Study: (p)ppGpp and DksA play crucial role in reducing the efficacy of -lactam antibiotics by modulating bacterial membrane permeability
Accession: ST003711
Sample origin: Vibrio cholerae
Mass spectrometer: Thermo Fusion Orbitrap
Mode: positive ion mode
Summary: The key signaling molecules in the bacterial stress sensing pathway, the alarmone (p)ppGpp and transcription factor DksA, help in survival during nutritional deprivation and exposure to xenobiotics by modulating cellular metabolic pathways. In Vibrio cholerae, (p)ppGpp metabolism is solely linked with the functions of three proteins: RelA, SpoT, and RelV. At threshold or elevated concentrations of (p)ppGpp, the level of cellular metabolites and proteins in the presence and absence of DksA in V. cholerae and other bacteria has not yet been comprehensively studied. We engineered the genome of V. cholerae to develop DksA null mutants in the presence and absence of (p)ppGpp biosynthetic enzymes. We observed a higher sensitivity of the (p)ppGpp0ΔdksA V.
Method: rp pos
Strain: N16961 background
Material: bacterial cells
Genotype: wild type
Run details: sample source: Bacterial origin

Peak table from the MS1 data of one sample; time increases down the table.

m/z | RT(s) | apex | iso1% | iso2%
141.0547 | 788 | 4.5e3 | - | -
148.9758 | 789 | 4.7e4 | - | -
163.0754 | 789 | 6.2e3 | - | -
242.2196 | 789 | 5.4e3 | - | -
191.1794 | 789 | 5.2e3 | - | -
229.1432 | 789 | 5.2e3 | - | -
139.1393 | 789 | 4.3e3 | - | -
329.0053 | 791 | 5.0e3 | - | -
206.0667 | 791 | 4.9e3 | - | -
117.9712 | 793 | 6.8e3 | - | -
139.0502 | 793 | 6.4e3 | - | -
129.0545 | 795 | 9.7e3 | - | -
259.1904 | 795 | 6.3e3 | - | -
272.2302 | 795 | 6.0e3 | - | -
270.2509 | 795 | 5.8e3 | - | -
306.2429 | 795 | 5.5e3 | - | -
265.2162 | 796 | 5.6e3 | - | -
86.1046 | 796 | 4.7e3 | - | -
128.1152 | 798 | 6.3e3 | - | -
239.0950 | 798 | 5.7e3 | - | -
177.1274 | 800 | 6.0e3 | - | -
142.0863 | 800 | 5.3e3 | - | -
302.1445 | 804 | 5.8e3 | - | -
140.9525 | 804 | 4.8e3 | - | -
203.0590 | 804 | 4.8e3 | - | -
219.2108 | 804 | 4.4e3 | - | -
179.1064 | 806 | 6.6e3 | - | -
141.0546 | 806 | 6.0e3 | - | -
297.2789 | 806 | 5.8e3 | - | -
145.0972 | 806 | 5.5e3 | - | -
189.1121 | 806 | 5.0e3 | - | -
141.0910 | 807 | 1.9e4 | - | -
183.1015 | 807 | 1.2e4 | - | -
225.1482 | 807 | 5.7e3 | - | -
265.2164 | 809 | 5.6e3 | - | -
203.1430 | 809 | 4.5e3 | - | -
88.9685 | 809 | 4.2e3 | - | -
372.1056 | 811 | 2.4e4 | - | -
278.1833 | 811 | 5.9e3 | - | -
144.1020 | 811 | 5.8e3 | - | -
